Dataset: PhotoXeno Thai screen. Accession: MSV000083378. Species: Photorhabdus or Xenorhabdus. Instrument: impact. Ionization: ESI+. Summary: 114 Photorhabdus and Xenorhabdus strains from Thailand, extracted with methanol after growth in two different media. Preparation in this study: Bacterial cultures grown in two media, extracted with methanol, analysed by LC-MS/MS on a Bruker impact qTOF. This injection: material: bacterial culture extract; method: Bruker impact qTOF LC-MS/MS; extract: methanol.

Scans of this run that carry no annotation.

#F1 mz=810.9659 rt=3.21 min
m/z 126.0542 / 5, 128.0698 / 8, 138.0544 / 30, 168.0655 / 20, 170.0813 / 42, 171.0845 / 3, 186.0760 / 4, 188.0918 / 100, 189.0953 / 9, 204.0863 / 13, 218.0660 / 14, 236.0769 / 5, 387.1413 / 3, 405.1497 / 11, 406.1555 / 3, 421.1456 / 21, 422.1480 / 4, 423.1595 / 9, 608.2296 / 38, 608.7292 / 3, 609.2330 / 11, 810.9692 / 5.

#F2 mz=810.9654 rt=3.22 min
m/z 126.0544 / 5, 128.0696 / 9, 138.0542 / 26, 168.0654 / 17, 170.0811 / 43, 171.0843 / 4, 186.0760 / 3, 188.0917 / 100, 189.0952 / 10, 200.0550 / 2, 204.0863 / 11, 218.0657 / 14, 236.0766 / 5, 405.1501 / 12, 406.1538 / 2, 421.1456 / 23, 422.1496 / 4, 423.1598 / 8, 608.2294 / 37, 608.7325 / 3, 609.2332 / 11, 810.9703 / 7.

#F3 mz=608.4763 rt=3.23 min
m/z 96.0429 / 11, 98.0589 / 4, 110.0590 / 7, 111.0434 / 4, 126.0543 / 30, 128.0698 / 46, 129.0744 / 4, 138.0542 / 100, 139.0586 / 13, 146.0807 / 15, 168.0658 / 18, 170.0809 / 83, 171.0837 / 7, 186.0767 / 7, 188.0916 / 89, 189.0955 / 10, 200.0554 / 11, 204.0853 / 9, 218.0661 / 20, 236.0765 / 5, 405.1489 / 7, 421.1472 / 10.

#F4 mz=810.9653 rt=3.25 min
m/z 126.0542 / 5, 128.0697 / 7, 138.0542 / 24, 146.0800 / 3, 168.0654 / 18, 170.0812 / 42, 171.0847 / 4, 186.0768 / 3, 188.0917 / 100, 189.0950 / 9, 204.0868 / 14, 218.0660 / 14, 236.0766 / 5, 405.1499 / 12, 406.1558 / 2, 421.1454 / 21, 422.1483 / 4, 423.1595 / 10, 608.2297 / 36, 609.2322 / 10, 610.2345 / 2, 810.9680 / 4.

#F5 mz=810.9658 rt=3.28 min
m/z 126.0540 / 5, 128.0701 / 8, 138.0542 / 25, 146.0800 / 3, 168.0654 / 19, 170.0812 / 47, 171.0841 / 4, 186.0756 / 4, 188.0917 / 100, 189.0950 / 9, 204.0868 / 12, 218.0661 / 14, 236.0768 / 4, 387.1392 / 3, 405.1507 / 11, 406.1538 / 3, 421.1453 / 25, 422.1485 / 3, 423.1602 / 9, 608.2290 / 39, 609.2314 / 11, 810.9705 / 5.

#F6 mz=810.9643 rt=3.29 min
m/z 126.0541 / 6, 128.0697 / 8, 138.0542 / 24, 146.0805 / 2, 168.0653 / 19, 170.0813 / 38, 171.0848 / 4, 186.0760 / 4, 188.0919 / 100, 189.0955 / 8, 204.0865 / 13, 218.0662 / 15, 236.0764 / 4, 391.1713 / 2, 405.1501 / 12, 421.1452 / 21, 422.1499 / 3, 423.1586 / 9, 608.2295 / 35, 608.7317 / 2, 609.2325 / 9, 810.9690 / 5.

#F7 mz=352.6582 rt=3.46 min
m/z 98.0579 / 15, 107.0479 / 100, 110.0714 / 17, 116.0698 / 56, 120.0803 / 29, 122.0977 / 11, 123.0892 / 19, 129.1014 / 52, 131.0479 / 11, 134.0268 / 30, 136.0765 / 15, 147.0557 / 10, 148.0752 / 67, 149.0696 / 13, 159.0939 / 10, 175.1195 / 11, 215.1165 / 14, 219.1463 / 10, 221.1289 / 31, 223.1417 / 11, 271.0907 / 12, 287.1423 / 10.

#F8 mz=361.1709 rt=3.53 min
m/z 95.0579 / 21, 112.0855 / 28, 120.0800 / 43, 129.1005 / 18, 130.0846 / 33, 136.0766 / 23, 144.0785 / 19, 156.0813 / 26, 183.0918 / 35, 185.1075 / 21, 191.0816 / 19, 192.0928 / 37, 205.1012 / 25, 211.0852 / 30, 212.1264 / 20, 220.0898 / 100, 235.1142 / 24, 305.1596 / 36, 322.1858 / 52, 344.1617 / 20, 348.1654 / 19, 361.1719 / 41.

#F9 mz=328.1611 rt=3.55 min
m/z 98.0587 / 4, 107.0479 / 9, 110.0708 / 3, 116.0697 / 2, 120.0792 / 5, 121.0756 / 2, 122.0592 / 8, 122.0954 / 2, 129.1015 / 4, 134.9788 / 2, 147.0911 / 11, 148.0755 / 5, 148.0962 / 3, 149.0718 / 2, 149.1066 / 2, 152.0931 / 2, 165.1029 / 16, 166.1048 / 2, 193.0971 / 100, 194.1000 / 12, 282.1597 / 3, 328.1653 / 81.

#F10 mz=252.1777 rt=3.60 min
m/z 95.0593 / 5, 101.0592 / 2, 107.0483 / 3, 111.0429 / 2, 121.0750 / 14, 122.0829 / 12, 123.0545 / 8, 123.0905 / 7, 133.0760 / 2, 149.0704 / 12, 149.1065 / 3, 150.0783 / 18, 151.0861 / 35, 152.0894 / 4, 165.1389 / 3, 175.1220 / 2, 177.1024 / 10, 191.1184 / 4, 193.1337 / 100, 194.1368 / 12, 207.1612 / 2, 235.1554 / 3.

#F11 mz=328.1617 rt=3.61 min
m/z 98.0591 / 5, 107.0483 / 8, 110.0693 / 1, 116.0694 / 1, 121.0756 / 1, 122.0595 / 8, 147.0910 / 11, 148.0751 / 3, 148.0977 / 6, 149.1037 / 2, 165.1023 / 16, 166.1052 / 2, 193.0973 / 100, 194.1007 / 9, 282.1595 / 2, 328.1656 / 80.

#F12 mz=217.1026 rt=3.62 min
m/z 99.0426 / 16, 101.0586 / 30, 103.0535 / 4, 107.0467 / 9, 111.0425 / 100, 112.0459 / 6, 113.0585 / 20, 115.0529 / 12, 120.0799 / 6, 127.0746 / 19, 134.0948 / 3, 134.9557 / 7, 137.0571 / 5, 148.0754 / 4, 155.0699 / 64, 170.0602 / 7, 173.0814 / 22, 174.0835 / 3, 190.0771 / 6, 191.0842 / 11, 192.0940 / 10, 214.1323 / 9.

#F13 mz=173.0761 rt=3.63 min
m/z 99.0427 / 18, 101.0588 / 48, 103.0521 / 18, 105.0450 / 10, 106.9983 / 14, 108.0811 / 15, 111.0431 / 100, 113.0591 / 25, 115.0528 / 12, 116.0033 / 25, 117.0560 / 15, 117.0703 / 12, 118.0637 / 30, 126.0168 / 11, 128.0615 / 31, 129.0717 / 14, 130.0641 / 17, 155.0719 / 23, 157.0763 / 22, 158.0820 / 15, 163.0625 / 13, 173.0788 / 24.

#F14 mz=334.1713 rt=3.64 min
m/z 107.0481 / 26, 109.0749 / 100, 110.0779 / 8, 120.0790 / 8, 123.0911 / 6, 126.0779 / 90, 127.0812 / 5, 144.0810 / 8, 145.0641 / 12, 148.0751 / 26, 149.0718 / 13, 150.0784 / 6, 158.0811 / 6, 162.0913 / 10, 169.0967 / 14, 185.0921 / 31, 186.0988 / 38, 187.0974 / 5, 189.1018 / 4, 203.1179 / 57, 204.1207 / 7, 205.1359 / 5.

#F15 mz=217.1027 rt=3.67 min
m/z 99.0424 / 10, 101.0587 / 28, 103.0534 / 2, 111.0430 / 100, 112.0470 / 7, 113.0586 / 18, 115.0535 / 7, 120.0795 / 3, 127.0749 / 15, 129.0531 / 3, 134.9545 / 2, 137.0612 / 3, 155.0699 / 60, 156.0715 / 6, 170.0603 / 3, 171.0905 / 2, 173.0810 / 28, 174.0829 / 3, 191.0853 / 5, 192.0903 / 4, 214.1340 / 3, 217.1059 / 3.

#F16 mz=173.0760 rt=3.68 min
m/z 97.9939 / 16, 99.0438 / 13, 100.9909 / 11, 101.0588 / 39, 103.0535 / 11, 105.0433 / 14, 106.9986 / 16, 111.0429 / 100, 112.0470 / 17, 113.0583 / 47, 115.0509 / 13, 117.0683 / 11, 127.0696 / 10, 128.0631 / 20, 134.0473 / 15, 145.0172 / 11, 146.0587 / 22, 155.0695 / 17, 156.0750 / 10, 157.0772 / 11, 158.0815 / 10, 163.0603 / 10.

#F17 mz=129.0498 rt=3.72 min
m/z 95.0585 / 100, 96.0555 / 3, 96.0793 / 2, 97.0400 / 6, 97.0735 / 2, 100.9394 / 2, 103.0522 / 3, 105.0449 / 3, 106.0654 / 19, 107.0672 / 4, 108.0702 / 4, 109.0377 / 3, 110.0618 / 3, 116.0489 / 3, 118.0549 / 4, 121.0847 / 4, 122.0843 / 2, 123.0543 / 48, 123.0919 / 3, 124.0862 / 1.

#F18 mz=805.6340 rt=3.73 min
m/z 110.0597 / 9, 124.0736 / 6, 126.0528 / 6, 128.0682 / 9, 138.0552 / 7, 152.0705 / 24, 168.0666 / 8, 170.0811 / 33, 186.0782 / 6, 188.0914 / 100, 189.0976 / 8, 204.0862 / 8, 218.0667 / 13, 252.1824 / 16, 405.1482 / 20, 421.1488 / 8, 584.2933 / 6, 592.2365 / 13, 608.2292 / 18, 609.2305 / 10, 693.7780 / 6, 795.3286 / 6.

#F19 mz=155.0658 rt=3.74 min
m/z 95.0478 / 25, 95.0584 / 51, 95.0713 / 11, 98.0956 / 11, 99.0425 / 32, 100.9898 / 26, 102.0439 / 15, 103.0527 / 100, 105.0433 / 22, 106.0653 / 34, 107.0471 / 19, 111.0429 / 17, 113.0589 / 32, 115.0544 / 14, 117.9352 / 13, 130.0542 / 15, 131.0510 / 17, 141.0654 / 15, 144.0726 / 12, 145.0183 / 19, 151.0869 / 37, 152.0545 / 14.

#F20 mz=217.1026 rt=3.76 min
m/z 99.0428 / 12, 101.0587 / 31, 102.0621 / 3, 105.0687 / 2, 107.0468 / 3, 111.0430 / 100, 112.0467 / 8, 113.0588 / 17, 115.0531 / 10, 127.0745 / 10, 128.0793 / 3, 142.0648 / 4, 146.0806 / 3, 155.0701 / 68, 156.0718 / 6, 170.0604 / 7, 171.0932 / 3, 173.0804 / 30, 174.0833 / 4, 191.0860 / 9, 192.0903 / 4, 214.1328 / 3.

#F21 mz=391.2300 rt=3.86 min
m/z 108.0796 / 16, 110.0956 / 43, 111.0983 / 6, 112.0845 / 5, 112.1113 / 16, 126.1014 / 9, 152.0702 / 4, 158.0599 / 5, 175.0859 / 8, 179.1542 / 97, 180.1576 / 10, 205.1332 / 4, 221.0916 / 5, 223.1441 / 100, 224.1471 / 10, 230.1640 / 5, 239.1864 / 5, 253.1672 / 4, 286.2075 / 10, 286.7049 / 6, 387.2429 / 9, 387.7436 / 8.

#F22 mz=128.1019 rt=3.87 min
m/z 95.0583 / 84, 96.0677 / 21, 97.0387 / 12, 100.0007 / 19, 103.0552 / 19, 104.0513 / 10, 107.0583 / 36, 109.0036 / 33, 109.0390 / 12, 109.0753 / 100, 117.0563 / 15, 118.0670 / 10, 119.0539 / 17, 121.0747 / 24, 121.0909 / 22, 122.0809 / 10.

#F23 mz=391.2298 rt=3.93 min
m/z 102.0539 / 2, 108.0797 / 16, 110.0955 / 39, 111.0987 / 3, 112.1110 / 14, 124.0387 / 4, 126.0545 / 1, 126.1017 / 1, 134.0595 / 1, 136.0752 / 2, 152.0700 / 6, 179.1542 / 78, 180.1575 / 9, 205.1329 / 5, 223.1441 / 100, 224.1475 / 13, 225.1491 / 1, 249.1363 / 1, 286.2054 / 3, 347.2440 / 3, 387.2417 / 1, 391.2337 / 5.

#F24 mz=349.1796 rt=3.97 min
m/z 102.0530 / 4, 104.0506 / 4, 105.0690 / 3, 106.0634 / 4, 107.0481 / 7, 110.0694 / 5, 111.0421 / 4, 118.0850 / 3, 120.0803 / 10, 121.0741 / 3, 123.0901 / 4, 128.1063 / 100, 129.1076 / 11, 132.1011 / 33, 133.1033 / 3, 134.0257 / 3, 146.0590 / 3, 148.0744 / 9, 156.1018 / 14, 174.1131 / 14, 193.1332 / 4, 205.1323 / 4.

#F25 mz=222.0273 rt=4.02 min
m/z 106.0637 / 7, 107.0481 / 74, 108.0514 / 5, 115.0534 / 14, 116.0491 / 8, 117.0564 / 100, 118.0608 / 9, 119.0707 / 5, 120.0798 / 40, 121.0648 / 8, 121.0833 / 5, 134.0959 / 5, 141.0569 / 7, 142.0655 / 6, 143.0719 / 23, 148.0754 / 14, 152.0256 / 18, 162.0915 / 8, 177.0343 / 5, 180.0212 / 40, 182.0188 / 11, 191.0861 / 11.

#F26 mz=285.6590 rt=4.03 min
m/z 107.0475 / 36, 110.0337 / 26, 110.0701 / 100, 114.0905 / 23, 117.0892 / 16, 121.0749 / 28, 128.0455 / 22, 135.1008 / 17, 149.0702 / 68, 162.1022 / 32, 166.0608 / 56, 167.0810 / 39, 178.1335 / 18, 193.0984 / 24, 206.1039 / 16, 207.1234 / 27, 221.0918 / 73, 223.1545 / 36, 235.1192 / 100, 241.1305 / 23, 251.1485 / 18, 269.1281 / 19.

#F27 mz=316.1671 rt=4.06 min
m/z 104.0515 / 6, 126.1016 / 2, 133.0308 / 2, 166.0413 / 4, 178.0408 / 3, 180.0211 / 58, 181.0242 / 7, 182.0181 / 14, 193.0528 / 23, 195.0497 / 5, 220.1442 / 3, 222.0317 / 100, 223.0349 / 13, 224.0291 / 27, 225.0317 / 3, 239.0583 / 48, 240.0603 / 7, 241.0558 / 13, 243.1489 / 14, 256.2132 / 5, 264.1599 / 6, 316.1667 / 3.

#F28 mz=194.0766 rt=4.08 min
m/z 104.0483 / 2, 105.0439 / 2, 105.0563 / 3, 106.0639 / 27, 107.0480 / 100, 107.0689 / 4, 108.0515 / 8, 118.0630 / 1, 119.0720 / 3, 120.0798 / 67, 121.0830 / 6, 123.0904 / 1, 130.0644 / 15, 131.0713 / 5, 133.0755 / 3, 134.0589 / 3, 141.0558 / 1, 148.0751 / 20, 149.0790 / 2, 149.1070 / 2, 157.0752 / 4, 158.0836 / 10.

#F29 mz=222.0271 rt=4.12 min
m/z 107.0481 / 16, 115.0533 / 14, 116.0490 / 10, 117.0563 / 100, 118.0601 / 9, 120.0804 / 7, 140.0490 / 5, 141.0568 / 9, 142.0642 / 8, 143.0722 / 25, 144.0546 / 4, 144.0762 / 3, 148.0749 / 3, 149.0148 / 4, 151.0174 / 4, 152.0256 / 22, 154.0221 / 8, 176.0267 / 6, 177.0335 / 7, 180.0210 / 43, 181.0240 / 5, 182.0178 / 14.

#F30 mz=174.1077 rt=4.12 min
m/z 101.0023 / 6, 106.0643 / 10, 113.0376 / 13, 114.0450 / 8, 115.0531 / 50, 116.0567 / 11, 117.0562 / 15, 118.0634 / 13, 119.0587 / 9, 120.0793 / 8, 127.0528 / 16, 128.0608 / 29, 128.1060 / 12, 129.0691 / 36, 129.1087 / 6, 132.1015 / 100, 133.0633 / 9, 140.0496 / 13, 141.0550 / 21, 142.0633 / 27, 143.0727 / 73, 155.0611 / 6.
